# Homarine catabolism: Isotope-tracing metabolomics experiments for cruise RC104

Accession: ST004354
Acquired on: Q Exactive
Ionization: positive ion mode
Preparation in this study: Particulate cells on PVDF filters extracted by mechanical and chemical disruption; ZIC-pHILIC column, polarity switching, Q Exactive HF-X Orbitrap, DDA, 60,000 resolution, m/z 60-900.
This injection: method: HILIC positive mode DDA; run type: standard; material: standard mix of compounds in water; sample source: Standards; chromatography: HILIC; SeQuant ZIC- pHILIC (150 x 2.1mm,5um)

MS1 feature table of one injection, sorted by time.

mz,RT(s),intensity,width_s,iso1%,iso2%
311.0733,117,3.4e4,17,-,-
229.1714,117,2.6e4,24,-,-
290.1594,117,2.4e4,23,-,-
320.1336,117,2.3e4,38,-,-
298.0281,117,2.1e4,13,-,-
348.1648,117,2.1e4,41,-,-
176.1280,117,2.0e4,16,-,-
143.1066,117,2.0e4,23,-,-
300.0260,117,1.9e4,13,-,-
347.1444,117,1.2e4,14,-,-
179.1177,117,1.1e4,30,-,-
289.0913,117,1.0e4,14,-,-
328.0574,119,1.4e4,14,-,-
245.1017,119,1.3e4,17,-,-
105.0549,119,1.2e4,14,-,-
172.1330,119,1.1e4,51,-,-
384.4024,119,1.1e4,24,-,-
235.0925,119,1.0e4,9,-,-
154.1225,119,9.7e3,26,-,-
206.0428,120,3.0e4,20,-,-
239.1485,120,1.6e4,16,-,-
140.1069,120,8.0e3,30,-,-
205.1896,121,3.0e4,12,-,-
220.1812,121,1.3e4,26,-,-
256.1752,121,1.2e4,19,-,-
128.1070,123,2.6e4,38,-,-
167.1065,123,1.2e4,46,-,-
219.1750,124,2.5e4,13,-,-
142.0514,124,8.4e3,22,-,-
233.0724,124,7.9e3,13,-,-
147.9592,124,7.7e3,15,-,-
95.0495,126,1.6e4,47,-,-
123.9408,126,8.6e3,36,-,-
149.1169,126,8.5e3,18,-,-
222.1122,126,8.5e3,27,-,-
147.1015,129,2.0e4,10,-,-
269.0419,129,1.3e4,7,-,-
304.1750,129,1.1e4,52,-,-
195.1226,130,3.5e4,17,-,-
84.0579,130,3.4e4,12,-,-
262.1435,130,7.6e3,19,-,-
120.0809,132,1.7e4,12,-,-
295.0784,132,1.3e4,12,-,-
266.1383,132,1.2e4,17,-,-
195.0684,133,3.1e4,14,-,-
192.9905,133,3.0e4,13,-,-
208.0966,133,2.2e4,10,-,-
213.1385,133,8.1e3,16,-,-
138.0912,135,2.2e4,21,-,-
74.0607,135,2.1e4,36,-,-
296.1701,135,1.5e4,9,-,-
166.0862,135,1.4e4,27,-,-
129.1022,135,1.4e4,24,-,-
147.0027,135,1.4e4,10,-,-
292.1750,136,3.7e4,11,-,-
162.1123,136,3.6e4,8,-,-
322.1492,136,3.0e4,10,-,-
292.1539,136,2.2e4,10,-,-
212.1491,136,1.0e4,14,-,-
126.0550,136,1.0e4,13,-,-
326.0455,136,8.6e3,6,-,-
277.1391,138,2.7e4,10,-,-
452.1556,138,8.3e3,6,-,-
213.1465,138,7.9e3,19,-,-
708.5107,138,7.7e3,22,-,-
251.0874,139,3.4e4,11,-,-
101.0237,139,3.4e4,7,-,-
135.0665,139,3.2e4,20,-,-
146.0810,139,1.7e4,11,-,-
101.0059,139,1.1e4,17,-,-
100.0219,139,1.1e4,18,-,-
306.1808,139,7.8e3,23,-,-
202.1800,140,2.4e4,12,-,-
249.0132,140,1.1e4,24,-,-
213.0937,140,1.0e4,17,-,-
247.1650,140,8.2e3,73,-,-
421.1076,142,3.7e4,7,-,-
156.1018,142,3.6e4,7,-,-
258.1333,142,3.4e4,5,-,-
84.0579,142,3.2e4,11,-,-
280.2276,142,2.2e4,5,-,-
144.1018,142,1.9e4,34,-,-
181.0258,142,1.9e4,15,-,-
340.1474,142,1.8e4,5,-,-
319.0776,142,1.6e4,7,-,-
422.1449,142,1.5e4,8,-,-
343.2011,142,1.4e4,21,-,-
421.0950,142,1.0e4,17,-,-
187.1440,142,1.0e4,47,-,-
198.0525,142,9.3e3,18,-,-
289.0346,142,8.6e3,7,-,-
227.0887,143,3.8e4,5,-,-
252.0714,143,3.7e4,24,-,-
438.1966,143,3.3e4,5,-,-
230.1021,143,3.3e4,5,-,-
260.1491,143,2.8e4,8,-,-
399.1258,143,2.7e4,8,-,-
466.2281,143,2.5e4,5,-,-
244.1177,143,2.4e4,7,-,-
159.0585,143,2.3e4,21,-,-
280.1387,143,2.1e4,14,-,-
92.0335,143,1.9e4,15,-,-
124.0757,143,1.7e4,17,-,-
399.1135,143,1.6e4,10,-,-
239.1248,143,1.4e4,5,-,-
252.1438,143,1.3e4,11,-,-
239.1948,143,1.2e4,5,-,-
73.0113,143,1.0e4,18,-,-
155.1177,143,8.9e3,62,-,-
106.0654,143,8.3e3,21,-,-
217.1068,144,3.5e4,15,-,-
192.0865,144,3.0e4,7,-,-
102.0553,144,2.9e4,30,-,-
167.0371,144,2.8e4,7,-,-
91.0547,144,2.3e4,8,-,-
195.0061,144,2.1e4,10,-,-
452.2124,144,2.0e4,5,-,-
180.0653,144,2.0e4,7,-,-
160.0967,144,1.8e4,4,-,-
166.0531,144,1.7e4,5,-,-
396.2224,144,1.6e4,5,-,-
188.1280,144,1.5e4,14,-,-
82.0657,144,1.5e4,17,-,-
152.0705,144,1.3e4,14,-,-
255.0644,144,1.2e4,5,-,-
142.0862,144,1.1e4,34,-,-
198.1124,144,1.0e4,31,-,-
357.1152,145,3.1e4,7,-,-
157.1698,145,2.8e4,96,-,-
229.0471,145,2.7e4,7,-,-
170.1174,145,2.2e4,7,-,-
423.1232,145,2.0e4,7,-,-
254.0870,145,2.0e4,7,-,-
318.0169,145,1.2e4,27,-,-
145.0858,145,1.1e4,8,-,-
215.0874,145,1.1e4,17,-,-
321.1540,145,8.7e3,9,-,-
343.1360,147,3.8e4,8,-,-
235.0550,147,2.7e4,14,-,-
335.1331,147,1.8e4,7,-,-
423.1105,147,1.0e4,13,-,-
330.2635,147,8.7e3,21,-,-
168.0436,147,8.7e3,34,-,-
73.5324,147,8.3e3,42,-,-
445.1052,147,8.2e3,6,-,-
254.0689,147,7.8e3,15,-,-
111.0393,148,1.2e4,23,-,-
237.0719,148,8.2e3,24,-,-
299.0939,150,2.9e4,26,33,37
143.0483,150,1.2e4,39,-,-
251.0373,150,1.2e4,16,-,-
268.0489,150,1.0e4,20,-,-
255.0213,150,8.7e3,13,-,-
124.0412,151,3.7e4,27,-,-
166.0460,151,3.7e4,46,17,-
94.5459,151,2.5e4,118,-,-
122.0064,151,1.8e4,26,-,-
89.0714,151,1.8e4,35,-,-
181.1082,151,1.6e4,25,-,-
444.1270,151,9.6e3,27,-,-
120.9723,151,8.0e3,19,-,-
212.0738,151,7.8e3,23,-,-
158.1650,153,1.4e4,77,-,-
199.0384,153,1.3e4,17,-,-
213.0938,153,1.0e4,12,-,-
275.0907,153,9.0e3,17,-,-
142.0516,154,1.1e4,49,-,-
226.2105,154,9.1e3,34,-,-
187.1263,154,8.6e3,36,-,-
173.1001,154,7.7e3,12,-,-
84.0579,156,3.0e4,13,-,-
86.0843,156,1.9e4,49,-,-
300.1032,156,1.2e4,17,-,-
216.0962,156,8.0e3,51,-,-
114.1109,158,1.4e4,103,-,-
422.2015,158,9.9e3,17,-,-
509.1844,160,1.2e4,34,-,-
148.0961,161,7.6e3,23,-,-
95.0494,163,1.2e4,9,-,-
182.0235,163,8.6e3,46,-,-
366.0306,164,1.1e4,34,-,-
213.0932,164,1.0e4,13,-,-
217.1544,164,7.8e3,17,-,-
128.0536,169,1.1e4,37,-,-
286.0698,169,9.7e3,39,-,-
288.1551,170,1.6e4,33,-,-
306.0931,170,1.2e4,32,-,-
396.2085,170,1.0e4,33,-,-
453.1476,170,7.6e3,33,-,-
476.1670,172,3.8e4,33,19,-
529.1511,172,7.6e3,24,-,-
507.1693,173,1.2e4,27,-,-
216.0663,175,1.3e4,33,-,-
485.1874,175,1.3e4,20,-,-
303.0349,175,1.1e4,38,-,-
115.5573,175,7.8e3,50,-,-
167.0926,178,3.7e4,31,-,-
350.0566,178,3.0e4,47,-,-
592.1467,178,1.6e4,23,-,-
475.1295,178,1.3e4,50,-,-
236.0729,178,1.2e4,86,-,-
288.0644,178,7.7e3,26,-,-
243.0973,179,3.2e4,28,-,-
305.0591,185,1.3e4,36,-,-
610.1834,186,8.7e3,50,-,-
147.9836,188,8.7e3,27,-,-
371.3626,188,8.5e3,14,-,-
108.0576,189,9.3e3,32,-,-
84.0579,190,4.0e4,33,-,-
138.0548,190,9.6e3,9,-,-
304.2842,190,8.3e3,36,-,-
195.1226,192,1.3e4,19,-,-
172.1523,192,1.1e4,32,-,-
229.1909,192,9.0e3,73,-,-
257.2221,192,8.0e3,28,-,-
324.2166,193,1.1e4,40,-,-
86.0799,193,9.1e3,63,-,-
126.0775,193,9.1e3,34,-,-
151.0865,193,8.6e3,81,-,-
140.5104,194,1.2e4,9,-,-
166.0497,194,1.0e4,86,-,-
278.2022,194,7.6e3,9,-,-
294.2061,196,1.1e4,24,-,-
73.0847,196,1.1e4,52,-,-
115.0949,196,9.4e3,9,-,-
193.0946,196,8.3e3,13,-,-
162.9843,196,8.2e3,16,-,-
60.0579,197,1.4e4,17,-,-
708.5108,197,1.3e4,11,-,-
352.1597,197,1.1e4,6,-,-
108.0684,197,9.5e3,26,-,-
327.0535,197,9.3e3,26,-,-
202.2164,197,8.0e3,22,-,-
107.0494,197,7.9e3,21,-,-
140.1686,198,3.4e4,6,-,-
176.0916,198,2.7e4,21,-,-
140.0506,198,2.3e4,18,-,-
355.3678,198,1.8e4,14,-,-
140.1114,198,1.8e4,13,-,-
140.1046,198,1.4e4,20,-,-
83.0558,198,1.3e4,12,-,-
197.1283,198,1.3e4,31,-,-
88.1126,198,8.7e3,50,-,-
140.0547,198,8.4e3,9,-,-
140.5110,199,4.0e4,9,-,-
166.2350,199,1.1e4,6,-,-
95.0495,201,1.8e4,26,-,-
396.3581,201,1.0e4,16,-,-
83.0212,201,9.8e3,7,-,-
123.0792,201,9.4e3,25,-,-
436.3417,202,1.3e4,81,-,-
218.1538,202,1.1e4,21,-,-
121.0398,202,9.5e3,41,-,-
242.1577,202,8.1e3,48,-,-
163.0977,203,1.8e4,16,-,-
140.1010,203,1.7e4,12,-,-
138.0912,203,1.2e4,11,-,-
112.0508,203,9.8e3,102,-,-
140.0602,203,9.5e3,17,-,-
139.9940,205,2.4e4,16,-,-
166.0099,205,1.4e4,22,-,-
520.3546,205,1.1e4,44,-,-
132.0556,205,1.1e4,29,-,-
180.1381,206,2.4e4,52,-,-
204.1228,206,1.9e4,22,-,-
140.1067,206,1.5e4,24,-,-
400.2436,206,1.2e4,28,-,-
125.0583,206,1.1e4,11,-,-
493.3266,206,1.0e4,40,-,-
313.1429,206,9.8e3,20,-,-
358.2330,206,9.8e3,23,-,-
68.0501,206,8.9e3,38,-,-
170.1536,207,8.7e3,15,-,-
120.9723,207,8.7e3,17,-,-
140.1130,209,2.7e4,14,-,-
110.0715,209,1.6e4,62,-,-
150.0772,209,1.4e4,30,-,-
199.1802,209,1.2e4,27,-,-
191.1107,209,1.1e4,15,-,-
115.0949,209,1.1e4,10,-,-
117.0660,209,1.0e4,110,-,-
211.1691,209,9.0e3,18,-,-
226.1588,209,4.0e4,113,-,-
94.5458,209,3.2e4,8,-,-
166.6772,209,2.6e4,10,-,-
60.0579,209,1.3e4,14,-,-
249.0132,209,1.1e4,17,-,-
420.3312,209,1.0e4,32,-,-
278.2111,209,1.0e4,83,-,-
151.0865,209,9.7e3,13,-,-
83.0749,209,9.1e3,22,-,-
237.1958,211,1.1e4,12,-,-
123.0706,211,9.5e3,8,-,-
245.0951,211,9.3e3,7,-,-
145.0839,212,1.3e4,15,-,-
179.0635,212,1.0e4,33,-,-
83.0469,212,8.7e3,62,-,-
140.5115,213,3.5e4,7,-,-
166.6772,213,3.1e4,13,-,-
536.1648,213,1.7e4,117,-,-
121.0887,213,1.3e4,13,-,-
213.1465,213,1.1e4,34,-,-
96.0641,213,9.3e3,100,-,-
255.0211,213,9.3e3,9,-,-
82.8655,213,8.5e3,44,-,-
83.2569,213,8.5e3,44,-,-
139.0502,215,1.7e4,43,-,-
158.0963,215,1.5e4,18,-,-
428.2750,215,1.1e4,72,-,-
121.0397,215,7.9e3,9,-,-
95.0495,216,1.7e4,20,-,-
708.5103,216,1.0e4,8,-,-
73.5323,216,1.0e4,9,-,-
236.0726,216,9.6e3,24,-,-
102.1280,216,8.1e3,22,-,-
124.0950,217,1.6e4,8,-,-
94.0404,217,1.3e4,48,-,-
149.1166,217,1.1e4,10,-,-
347.3050,217,8.5e3,10,-,-
160.0616,219,3.6e4,34,-,-
126.0913,219,3.1e4,23,-,-
138.0660,219,2.9e4,25,-,-
168.1228,219,2.4e4,40,-,-
166.1624,219,1.7e4,9,-,-
139.9949,219,1.1e4,9,-,-
253.1470,220,2.0e4,17,-,-
193.1334,220,1.7e4,39,-,-
60.0580,220,1.3e4,10,-,-
371.3264,220,1.3e4,34,-,-
109.0762,220,1.2e4,17,-,-
93.0407,221,4.0e4,230,-,-
251.0768,221,2.4e4,32,-,-
318.0167,223,1.6e4,31,-,-
158.1649,223,1.4e4,26,-,-
123.0707,223,1.3e4,32,-,-
140.0106,223,1.1e4,18,-,-
108.0576,223,8.8e3,8,-,-
166.1613,224,2.7e4,36,-,-
150.1124,224,2.3e4,39,-,-
286.2121,224,2.2e4,45,-,-
316.1879,224,1.4e4,44,-,-
77.0391,224,1.2e4,39,-,-
278.2110,224,1.1e4,13,-,-
152.1069,224,1.1e4,17,-,-
191.1105,224,9.1e3,13,-,-
294.2059,224,8.0e3,10,-,-
95.0493,225,1.4e4,5,-,-
355.3678,225,1.2e4,71,-,-
209.0518,225,1.0e4,47,-,-
106.9718,225,8.4e3,9,-,-
123.9408,226,1.4e4,31,-,-
177.0883,226,1.2e4,24,-,-
400.8869,226,1.2e4,65,-,-
108.0684,226,1.0e4,20,-,-
166.1502,228,1.2e4,19,-,-
111.0393,228,1.2e4,53,-,-
142.1225,228,1.1e4,24,-,-
217.1543,228,1.1e4,27,-,-
60.0644,229,4.1e4,62,-,-
121.0887,229,1.4e4,22,-,-
215.0886,229,1.2e4,13,-,-
168.1316,229,1.0e4,28,-,-
247.1647,229,8.0e3,9,-,-
166.0835,230,2.5e4,32,-,-
226.1798,230,2.5e4,33,-,-
101.0713,230,1.9e4,19,-,-
256.0924,230,1.7e4,44,-,-
132.0808,230,1.3e4,45,-,-
166.0937,230,1.2e4,10,-,-
475.2966,230,1.2e4,17,-,-
98.0604,230,1.0e4,9,-,-
166.0095,232,2.4e4,15,-,-
166.0822,232,2.3e4,22,-,-
109.0511,232,1.8e4,23,-,-
122.0064,232,1.8e4,79,-,-
86.0969,232,1.5e4,15,-,-
60.0579,232,1.5e4,12,-,-
195.1226,232,1.4e4,37,-,-
186.9439,232,1.3e4,8,-,-
129.1022,232,1.0e4,75,-,-
147.9592,232,1.0e4,31,-,-
216.0954,232,9.9e3,24,-,-
144.9273,233,3.1e4,78,-,-
319.0542,233,2.2e4,61,-,-
180.1016,233,1.7e4,53,-,-
212.1108,233,1.6e4,35,-,-
135.1015,233,1.2e4,66,-,-
101.0793,233,1.0e4,10,-,-
222.1487,233,8.8e3,9,-,-
217.0887,233,8.8e3,44,-,-
400.2435,233,8.2e3,13,-,-
83.0469,233,8.0e3,8,-,-
96.0639,233,7.6e3,7,-,-
436.3416,234,1.2e4,34,-,-
123.0792,234,1.2e4,33,-,-
73.0847,234,1.1e4,44,-,-
149.1170,234,1.0e4,20,-,-
102.0467,236,2.5e4,24,-,-
252.3199,236,1.4e4,7,-,-
215.0883,236,1.2e4,10,-,-
